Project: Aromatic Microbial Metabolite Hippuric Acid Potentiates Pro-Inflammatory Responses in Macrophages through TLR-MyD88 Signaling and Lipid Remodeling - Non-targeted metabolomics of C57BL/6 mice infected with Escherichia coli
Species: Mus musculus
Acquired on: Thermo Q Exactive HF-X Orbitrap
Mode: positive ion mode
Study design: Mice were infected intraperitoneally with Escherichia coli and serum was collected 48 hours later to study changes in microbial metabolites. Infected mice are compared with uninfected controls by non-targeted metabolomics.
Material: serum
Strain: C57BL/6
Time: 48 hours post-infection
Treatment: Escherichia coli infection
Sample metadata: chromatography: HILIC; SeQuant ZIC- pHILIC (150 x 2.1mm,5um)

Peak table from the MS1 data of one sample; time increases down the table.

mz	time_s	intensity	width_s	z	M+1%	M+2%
278.995	618	2.9e5	11	-	-	-
118.087	619	6.2e6	26	-	-	-
250.038	619	4.4e5	17	-	-	-
256.928	620	7.3e5	36	-	-	-
358.876	620	4.7e5	23	-	-	-
223.075	622	5.6e5	12	-	-	-
283.019	623	9.3e5	15	-	-	-
226.056	623	6.1e5	12	-	-	-
219.006	623	4.7e5	8	-	-	-
266.070	623	4.0e5	8	-	-	-
370.098	623	2.9e5	9	-	-	-
243.027	624	1.5e6	8	1	7	-
261.037	624	9.4e5	9	-	-	-
212.091	624	6.2e5	17	-	-	-
231.012	624	3.1e5	16	-	-	-
118.087	625	5.8e6	6	-	-	-
135.102	625	5.5e6	12	-	-	-
239.139	625	4.3e6	11	-	-	-
59.061	626	4.8e6	12	-	-	-
357.123	627	9.3e5	22	-	-	-
353.135	628	1.6e6	10	1	17	-
130.159	630	1.4e6	191	-	-	-
278.910	631	4.6e5	24	-	-	-
316.905	631	3.3e5	31	-	-	-
291.130	632	1.6e6	9	1	11	-
176.962	632	1.3e6	36	-	-	-
290.171	632	4.2e5	9	-	-	-
405.162	632	3.9e5	8	-	-	-
176.972	633	2.9e6	18	-	-	-
130.050	634	2.3e6	32	-	-	-
142.948	634	7.3e5	36	-	-	-
198.944	634	3.3e5	23	-	-	-
171.113	635	5.3e6	10	-	-	-
239.140	635	3.9e6	5	-	-	-
134.045	635	7.7e5	9	-	-	-
177.051	636	1.7e6	9	-	-	-
234.109	636	3.8e5	13	-	-	-
243.144	639	9.9e5	6	-	-	-
61.040	640	2.3e6	53	-	-	-
194.085	642	6.3e6	13	-	-	-
104.072	642	3.5e5	10	-	-	-
277.104	643	5.0e6	8	1	10	-
59.061	643	5.0e6	16	-	-	-
225.016	643	2.5e6	8	1	5	-
278.064	643	2.2e6	9	1	6	-
207.006	643	8.8e5	9	-	-	-
282.065	643	8.7e5	9	-	-	-
109.029	643	3.1e5	10	-	-	-
140.011	643	3.1e5	9	-	-	-
298.993	643	3.0e5	8	-	-	-
88.076	644	5.1e6	94	-	-	-
283.019	644	3.2e6	9	1	6	-
127.039	644	2.2e6	9	1	5	-
98.984	644	1.8e6	11	-	-	-
261.037	644	1.4e6	9	-	-	-
375.115	644	1.3e6	8	1	13	-
243.027	644	8.8e5	8	-	-	-
521.068	644	3.3e5	8	-	-	-
243.073	644	3.2e5	10	-	-	-
205.119	646	1.0e6	10	-	-	-
709.936	646	4.0e5	14	-	-	-
149.024	647	6.7e6	17	-	-	-
239.140	647	4.3e6	16	-	-	-
621.319	647	3.1e5	13	-	-	-
171.113	648	5.6e6	53	-	-	-
147.077	648	4.8e6	18	-	-	-
141.114	648	2.2e6	169	-	-	-
521.022	648	1.5e6	17	2	66	-
521.774	648	5.8e5	14	-	-	-
313.176	648	3.2e5	262	-	-	-
212.091	649	5.8e5	14	-	-	-
238.039	650	8.9e5	9	-	-	-
263.088	650	3.3e5	10	-	-	-
187.001	651	3.0e6	5	-	-	-
305.098	651	8.4e5	8	-	-	-
156.077	651	5.9e5	35	-	-	-
521.273	652	1.4e6	17	-	-	-
252.054	652	7.9e5	8	-	-	-
234.078	653	9.6e5	36	-	-	-
741.075	653	2.9e5	14	-	-	-
208.983	655	1.2e6	9	-	-	-
192.051	655	5.8e5	8	-	-	-
315.159	655	3.6e5	15	-	-	-
176.972	656	5.4e6	20	-	-	-
187.001	656	4.5e6	7	1	3	-
204.027	656	1.3e6	9	-	-	-
140.995	656	1.1e6	9	-	-	-
212.090	656	6.8e5	27	-	-	-
212.100	656	6.2e5	16	-	-	-
336.041	656	4.1e5	9	-	-	-
264.978	656	3.5e5	9	-	-	-
613.160	657	3.7e6	8	1	23	8
669.080	657	1.7e6	8	1	29	43
335.044	657	8.2e5	9	2	23	-
308.082	657	6.5e5	10	2	23	-
635.142	657	3.0e5	7	-	-	-
291.083	658	5.7e5	8	-	-	-
714.475	658	4.5e5	7	-	-	-
276.156	659	3.1e6	9	1	11	-
304.162	659	1.4e6	10	1	13	-
362.965	659	5.5e5	10	-	-	-
198.954	660	2.6e6	48	-	-	-
59.061	661	5.5e6	10	-	-	-
278.573	661	6.8e5	9	-	-	-
176.967	663	5.7e5	6	-	-	-
138.582	663	2.9e5	9	-	-	-
152.585	663	2.8e5	11	-	-	-
151.097	664	2.0e6	107	-	-	-
740.950	664	3.0e5	12	-	-	-
59.061	665	5.5e6	11	-	-	-
263.088	666	8.7e5	8	-	-	-
370.099	666	7.6e5	10	-	-	-
193.994	666	3.8e5	6	-	-	-
741.013	666	3.5e5	14	-	-	-
245.077	666	3.2e5	8	-	-	-
176.954	666	2.8e5	7	-	-	-
147.077	667	4.5e6	10	-	-	-
215.017	667	2.4e6	8	-	-	-
260.197	667	5.3e5	10	-	-	-
177.040	667	4.0e5	10	-	-	-
282.992	667	3.5e5	44	-	-	-
230.991	667	3.0e5	9	-	-	-
118.087	668	6.1e6	53	-	-	-
249.072	668	2.7e6	8	1	9	-
195.123	668	1.6e6	65	-	-	-
199.988	668	1.2e6	28	-	-	-
123.041	668	8.5e5	295	-	-	-
424.918	668	8.4e5	10	-	-	-
212.090	668	7.8e5	26	-	-	-
196.002	668	7.1e5	56	-	-	-
714.644	668	7.0e5	10	-	-	-
195.002	668	7.0e5	46	-	-	-
156.991	668	6.1e5	16	-	-	-
612.838	668	3.9e5	16	-	-	-
465.945	668	3.8e5	11	-	-	-
164.067	668	3.3e5	31	-	-	-
296.098	668	3.0e5	11	-	-	-
315.942	668	3.0e5	90	-	-	-
210.055	668	3.0e5	6	-	-	-
289.981	669	3.7e6	10	1	8	34
129.019	669	3.7e6	11	1	5	-
331.007	669	2.3e6	10	1	10	36
193.035	669	1.4e6	11	-	-	-
111.008	669	1.2e6	11	-	-	-
307.007	669	1.1e6	10	-	-	-
175.024	669	7.7e5	12	-	-	-
176.975	669	6.9e5	12	-	-	-
256.031	669	6.7e5	10	-	-	-
297.057	669	5.7e5	11	-	-	-
265.981	669	5.3e5	10	-	-	-
408.855	669	4.8e5	12	-	-	-
257.978	669	4.5e5	60	-	-	-
332.005	669	4.2e5	11	-	-	-
309.003	669	4.1e5	11	-	-	-
176.990	669	3.5e5	11	-	-	-
52.515	669	2.9e5	11	-	-	-
139.003	670	2.7e6	11	1	8	-
147.029	670	1.9e6	13	1	5	-
176.976	670	1.0e6	28	-	-	-
290.979	670	6.5e5	10	-	-	-
584.820	670	6.5e5	15	1	26	39
239.968	670	5.6e5	54	-	-	-
157.014	670	5.3e5	12	-	-	-
52.515	670	3.6e5	11	-	-	-
168.990	672	2.9e6	8	-	-	-
188.116	672	2.5e6	4	-	-	-
186.017	672	1.1e6	8	-	-	-
158.097	672	5.4e5	18	-	-	-
344.954	672	4.2e5	9	-	-	-
95.086	672	3.5e5	137	-	-	-
426.914	672	3.4e5	12	-	-	-
192.006	672	3.1e5	7	-	-	-
149.024	673	6.9e6	16	-	-	-
217.998	673	5.5e6	64	-	-	-
158.961	673	2.3e6	12	-	-	-
150.979	673	5.5e5	8	-	-	-
449.882	673	3.3e5	19	-	-	-
157.989	673	3.3e5	15	-	-	-
387.948	673	3.2e5	8	-	-	-
88.233	673	2.9e5	104	-	-	-
206.152	674	2.1e6	13	2	25	-
659.672	674	5.4e5	11	-	-	-
337.935	674	3.1e5	8	-	-	-
188.116	675	3.1e6	6	2	18	-
176.967	675	1.1e6	20	-	-	-
369.962	675	8.1e5	77	-	-	-
550.869	675	5.3e5	149	-	-	-
714.475	675	5.1e5	7	-	-	-
133.028	675	3.8e5	4	-	-	-
176.952	675	3.3e5	9	-	-	-
58.065	676	6.7e5	6	-	-	-
659.903	676	6.6e5	7	-	-	-
354.940	677	8.3e5	36	-	-	-
375.224	677	5.1e5	9	-	-	-
259.022	677	3.8e5	7	-	-	-
114.092	678	6.6e6	53	-	-	-
88.076	678	5.4e6	9	-	-	-
280.994	678	1.9e6	84	-	-	-
60.081	678	1.5e6	6	-	-	-
714.560	678	6.0e5	41	-	-	-
193.993	678	5.5e5	24	-	-	-
129.091	678	3.4e5	410	-	-	-
59.061	679	5.8e6	13	-	-	-
528.900	679	4.0e6	107	-	-	-
704.864	679	1.2e6	60	-	-	-
714.727	679	8.3e5	18	-	-	-
714.978	679	4.7e5	17	-	-	-
193.134	679	4.5e5	194	-	-	-
728.809	679	4.0e5	110	-	-	-
149.024	681	6.5e6	9	-	-	-
659.826	681	1.2e6	6	-	-	-
276.196	681	9.8e5	400	-	-	-
415.932	681	3.5e5	28	-	-	-
105.104	682	1.5e6	7	-	-	-
113.170	682	3.6e5	16	-	-	-
104.114	683	8.6e5	18	-	-	-
113.171	683	4.3e5	11	-	-	-
66.116	683	3.9e5	11	-	-	-
64.103	683	3.3e5	7	-	-	-
176.991	683	3.1e5	20	-	-	-
131.118	684	2.6e6	16	-	-	-
659.594	684	5.8e5	12	-	-	-
659.980	684	5.0e5	8	-	-	-
536.886	684	3.0e5	114	-	-	-
612.696	684	2.9e5	11	-	-	-
60.081	685	3.1e6	7	-	-	-
112.158	685	1.8e6	15	-	-	-
69.138	685	1.2e6	15	-	-	-
114.161	685	8.4e5	13	-	-	-
59.073	685	5.5e5	13	-	-	-
714.644	685	5.5e5	24	-	-	-
104.417	685	4.6e5	12	-	-	-
103.799	685	4.2e5	9	-	-	-
89.079	685	3.8e5	25	-	-	-
659.748	686	7.0e5	8	-	-	-
173.137	686	3.3e5	269	-	-	-
612.839	686	2.9e5	8	-	-	-
149.024	687	6.4e6	7	-	-	-
205.155	687	1.3e6	16	-	-	-
113.167	687	4.8e5	12	-	-	-
148.097	687	3.8e5	18	-	-	-
194.004	687	3.6e5	79	-	-	-
58.065	688	2.6e6	15	-	-	-
60.081	688	2.5e6	7	-	-	-
659.903	688	5.7e5	7	-	-	-
113.155	688	5.2e5	11	-	-	-
68.130	688	3.3e5	17	-	-	-
330.082	689	3.0e5	10	-	-	-
219.995	689	2.9e5	88	-	-	-
88.076	691	5.3e6	11	-	-	-
113.167	691	1.0e6	15	-	-	-
114.092	692	6.5e6	17	-	-	-
193.993	692	3.7e5	9	-	-	-
714.477	692	3.0e5	8	3	105	-
265.112	693	4.7e5	19	-	-	-
104.111	693	4.0e5	8	-	-	-
124.087	693	3.0e5	19	-	-	-
135.102	695	6.0e6	70	-	-	-
170.093	695	2.9e6	9	-	-	-
186.161	695	4.6e5	63	-	-	-
338.342	695	4.2e5	171	-	-	-
193.993	695	3.6e5	29	-	-	-
212.090	696	7.0e5	18	-	-	-
212.090	697	8.5e5	34	-	-	-
193.994	697	3.3e5	9	-	-	-
114.092	698	6.5e6	34	-	-	-
59.061	698	6.2e6	17	-	-	-
74.097	698	1.9e6	140	1	5	-
176.977	700	5.4e5	5	-	-	-
124.087	700	4.2e5	6	-	-	-
172.134	701	2.5e6	93	-	-	-
61.040	702	2.0e6	18	-	-	-
304.049	702	4.5e5	9	-	-	-
221.150	702	3.9e5	14	-	-	-
90.092	704	5.7e5	270	-	-	-
124.097	705	1.1e6	195	-	-	-
308.091	705	2.9e5	14	-	-	-
88.076	706	5.8e6	9	-	-	-
212.090	706	7.0e5	34	-	-	-
212.102	706	6.5e5	87	-	-	-
124.087	706	6.3e5	7	-	-	-
176.968	706	6.2e5	19	-	-	-
194.085	707	7.0e6	29	-	-	-
239.139	707	4.2e6	208	-	-	-
158.961	707	1.6e6	119	-	-	-
176.148	707	7.1e5	12	-	-	-
168.069	707	3.5e5	12	-	-	-
109.102	709	1.0e6	400	-	-	-
151.626	712	2.6e6	7	-	-	-
172.134	712	2.6e6	16	-	-	-
385.125	712	3.3e5	11	-	-	-
61.040	713	2.0e6	12	-	-	-
132.102	713	5.3e5	38	-	-	-
62.060	714	1.9e6	5	-	-	-
59.061	715	5.8e6	15	-	-	-
304.049	715	3.3e5	9	-	-	-
214.647	717	3.1e5	12	-	-	-
147.113	718	2.8e6	8	1	5	-
116.071	718	9.5e5	20	-	-	-
176.967	719	4.9e5	21	-	-	-
156.077	721	1.8e6	14	-	-	-
316.128	721	1.5e6	15	2	37	-
369.250	721	5.4e5	12	1	28	-
185.129	723	5.3e5	11	2	19	-
176.976	724	5.9e5	73	-	-	-
124.087	726	1.6e6	20	-	-	-
204.148	726	3.0e5	15	-	-	-
179.129	727	4.1e6	14	2	18	-
88.076	728	5.5e6	44	-	-	-
135.102	728	5.3e6	6	-	-	-
357.250	728	4.3e6	14	1	19	-
162.164	728	1.9e6	12	2	14	-
59.061	729	5.8e6	18	-	-	-
172.134	729	2.5e6	19	-	-	-
126.103	730	1.9e6	38	1	7	-
156.077	732	4.7e6	11	-	-	-
61.040	733	2.1e6	17	-	-	-
195.123	733	1.4e6	9	-	-	-
135.102	736	4.8e6	10	-	-	-
144.139	738	2.9e5	12	-	-	-
130.087	739	2.7e6	12	-	-	-
109.076	739	6.6e5	56	-	-	-
190.157	739	4.8e5	11	-	-	-
59.061	740	6.0e6	5	-	-	-
171.113	740	5.1e6	30	-	-	-
84.081	740	1.3e6	12	-	-	-
280.264	740	2.9e5	217	-	-	-
135.102	744	4.8e6	19	-	-	-
212.091	744	6.4e5	8	-	-	-
212.090	744	5.8e5	29	-	-	-
189.156	744	4.7e5	10	-	-	-
103.087	745	5.5e5	16	-	-	-
176.967	745	5.4e5	24	-	-	-
59.061	748	6.0e6	45	-	-	-
203.093	748	4.0e5	6	-	-	-
194.085	749	6.8e6	8	-	-	-
198.954	750	3.7e6	68	-	-	-
550.882	750	7.6e5	140	-	-	-
100.112	751	3.5e5	29	-	-	-
110.072	754	3.5e6	12	-	-	-
61.040	754	2.3e6	16	-	-	-
212.090	756	6.8e5	33	-	-	-
394.892	756	6.1e5	132	-	-	-
202.592	757	4.4e6	20	2	22	-
404.176	757	3.6e6	23	1	18	-
124.087	757	2.8e6	36	-	-	-
194.078	757	1.9e6	14	2	23	-
172.097	757	3.9e5	262	-	-	-
194.085	758	6.5e6	5	-	-	-
88.076	758	5.2e6	5	-	-	-
172.134	758	2.6e6	8	-	-	-
171.090	758	2.8e5	47	-	-	-
114.092	759	6.5e6	32	-	-	-
191.139	761	2.2e6	12	1	10	-
133.097	762	6.4e6	5	-	-	-
116.071	762	5.4e6	5	-	-	-
86.097	762	6.8e5	19	-	-	-
194.085	764	6.8e6	8	-	-	-
172.134	764	2.6e6	9	-	-	-
176.967	765	5.1e5	27	-	-	-
171.113	766	4.7e6	6	-	-	-
214.091	766	3.3e6	38	-	-	-
72.081	766	1.6e6	42	-	-	-
212.091	766	6.4e5	10	-	-	-
118.087	767	6.8e6	27	-	-	-
88.076	767	5.9e6	26	-	-	-
135.102	767	4.5e6	66	-	-	-
124.087	767	2.6e6	5	-	-	-
115.087	770	4.5e6	7	1	5	-
151.097	770	1.5e6	175	-	-	-
228.196	770	3.3e5	259	-	-	-
212.103	771	5.2e5	9	-	-	-
165.088	772	4.6e6	17	-	-	-
70.065	772	6.2e5	15	-	-	-
485.026	772	3.8e5	16	-	-	-
172.134	773	2.7e6	6	-	-	-
137.071	774	1.9e6	5	-	-	-
122.082	775	6.9e6	9	-	-	-
72.081	776	2.2e6	21	-	-	-
123.595	776	1.6e6	12	-	-	-
195.123	776	1.2e6	21	-	-	-
172.134	777	2.6e6	32	-	-	-
189.135	779	1.3e6	14	1	9	-
84.081	779	4.8e5	16	-	-	-
61.040	780	1.9e6	12	-	-	-
124.087	782	1.6e6	17	-	-	-
130.087	782	1.3e6	16	-	-	-
194.085	783	6.8e6	9	-	-	-
171.113	784	4.6e6	35	-	-	-
122.081	785	6.8e6	15	-	-	-
552.846	785	9.8e5	149	-	-	-
254.949	785	4.7e5	135	-	-	-
190.050	785	4.0e5	389	-	-	-
176.967	789	5.1e5	28	-	-	-
165.088	790	5.7e6	18	-	-	-
198.954	793	3.5e6	59	-	-	-
212.090	793	6.8e5	20	-	-	-
387.961	794	3.8e5	87	-	-	-
114.092	797	6.8e6	10	-	-	-
88.076	798	5.2e6	7	-	-	-
